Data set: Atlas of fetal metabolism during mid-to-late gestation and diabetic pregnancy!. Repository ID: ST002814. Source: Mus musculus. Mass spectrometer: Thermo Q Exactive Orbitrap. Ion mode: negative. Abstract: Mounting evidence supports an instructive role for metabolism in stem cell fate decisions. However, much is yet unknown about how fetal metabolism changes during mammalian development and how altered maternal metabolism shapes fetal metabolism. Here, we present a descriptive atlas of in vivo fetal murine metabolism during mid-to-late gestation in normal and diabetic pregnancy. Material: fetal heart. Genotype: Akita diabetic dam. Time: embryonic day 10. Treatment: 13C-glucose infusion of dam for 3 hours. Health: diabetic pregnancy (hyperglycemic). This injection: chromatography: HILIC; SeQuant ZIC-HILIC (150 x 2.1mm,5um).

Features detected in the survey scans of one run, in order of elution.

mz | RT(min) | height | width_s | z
361.0917 | 7.70 | 5.9e4 | 28 | -
667.1186 | 7.70 | 4.2e4 | 22 | -
316.0337 | 7.70 | 3.7e4 | 28 | -
95.0237 | 7.70 | 3.1e4 | 16 | -
121.0429 | 7.70 | 2.5e4 | 19 | -
254.2485 | 7.70 | 2.4e4 | 28 | -
201.0395 | 7.70 | 2.3e4 | 25 | -
230.9854 | 7.70 | 2.1e4 | 22 | -
279.0765 | 7.75 | 1.9e5 | 40 | -
182.9906 | 7.75 | 1.3e5 | 44 | -
165.0414 | 7.75 | 1.0e5 | 19 | -
320.0649 | 7.75 | 9.9e4 | 34 | -
255.0087 | 7.75 | 6.5e4 | 25 | -
256.0605 | 7.75 | 6.0e4 | 22 | -
121.0395 | 7.75 | 5.9e4 | 28 | -
391.1022 | 7.75 | 5.8e4 | 19 | -
164.9620 | 7.75 | 5.4e4 | 19 | -
253.0564 | 7.75 | 3.6e4 | 31 | -
298.0279 | 7.75 | 3.4e4 | 22 | -
111.0187 | 7.75 | 3.0e4 | 22 | -
444.1713 | 7.80 | 2.0e5 | 22 | -
466.1224 | 7.80 | 1.9e5 | 19 | 1
264.1085 | 7.80 | 1.6e5 | 22 | -
343.0809 | 7.80 | 1.5e5 | 47 | -
569.1857 | 7.80 | 1.5e5 | 22 | 1
221.0762 | 7.80 | 1.3e5 | 25 | -
471.1038 | 7.80 | 1.3e5 | 19 | -
321.1297 | 7.80 | 9.5e4 | 22 | -
266.0877 | 7.80 | 8.2e4 | 28 | 1
292.0584 | 7.80 | 7.7e4 | 25 | -
236.0769 | 7.80 | 6.5e4 | 31 | -
214.0137 | 7.80 | 5.0e4 | 31 | -
418.1133 | 7.80 | 4.9e4 | 22 | -
401.9456 | 7.80 | 4.8e4 | 15 | -
418.0000 | 7.80 | 4.6e4 | 12 | -
411.9828 | 7.80 | 4.5e4 | 37 | -
299.9684 | 7.80 | 4.4e4 | 40 | -
396.0052 | 7.80 | 4.3e4 | 34 | -
272.0075 | 7.80 | 3.7e4 | 12 | -
99.0071 | 7.80 | 2.3e4 | 15 | -
